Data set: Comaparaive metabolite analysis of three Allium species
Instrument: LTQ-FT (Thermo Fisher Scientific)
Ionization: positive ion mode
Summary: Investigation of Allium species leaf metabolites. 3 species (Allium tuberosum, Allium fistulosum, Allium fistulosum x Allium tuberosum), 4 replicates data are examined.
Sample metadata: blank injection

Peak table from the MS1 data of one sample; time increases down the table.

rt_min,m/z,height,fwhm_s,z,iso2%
48.72,372.101,1.6e4,44,-,-
48.72,703.200,1.5e4,17,-,-
48.72,611.277,1.3e4,21,-,-
48.72,850.276,1.3e4,44,-,-
48.75,464.125,3.1e4,87,-,-
48.75,595.156,2.2e4,82,-,-
48.75,1123.754,1.5e4,78,-,-
48.78,540.146,2.0e4,162,-,-
48.78,537.167,1.9e4,130,-,-
48.78,609.314,1.8e4,47,-,-
48.78,481.158,1.4e4,17,-,-
48.82,810.875,2.6e4,46,-,-
48.82,777.204,1.7e4,36,1,-
48.82,791.234,1.4e4,23,-,-
48.82,892.236,1.1e4,28,-,-
48.85,382.030,2.8e4,19,-,-
48.85,612.211,7.7e3,15,-,-
48.88,266.233,1.6e4,45,-,-
48.88,556.165,1.5e4,57,-,-
48.94,466.128,3.6e4,9,-,-
48.94,810.374,2.7e4,27,-,-
48.94,445.121,1.9e4,17,-,-
48.94,593.213,9.6e3,17,-,-
48.94,703.199,8.9e3,11,-,-
48.97,1101.661,2.0e4,15,1,-
48.97,704.226,1.8e4,61,-,-
48.97,570.190,1.8e4,32,-,-
48.97,1124.755,1.3e4,19,-,-
48.97,742.182,1.3e4,25,-,-
48.97,568.203,1.1e4,15,-,-
48.97,851.281,9.1e3,17,-,-
49.01,776.252,2.5e4,125,-,-
49.01,557.173,1.8e4,11,-,-
49.01,852.232,1.1e4,15,-,-
49.01,1139.697,7.5e3,17,-,-
49.04,818.417,2.3e4,17,-,-
49.04,701.400,1.9e4,13,-,-
49.04,792.231,1.3e4,27,-,-
49.07,378.029,4.7e4,13,-,-
49.07,810.940,3.4e4,195,-,-
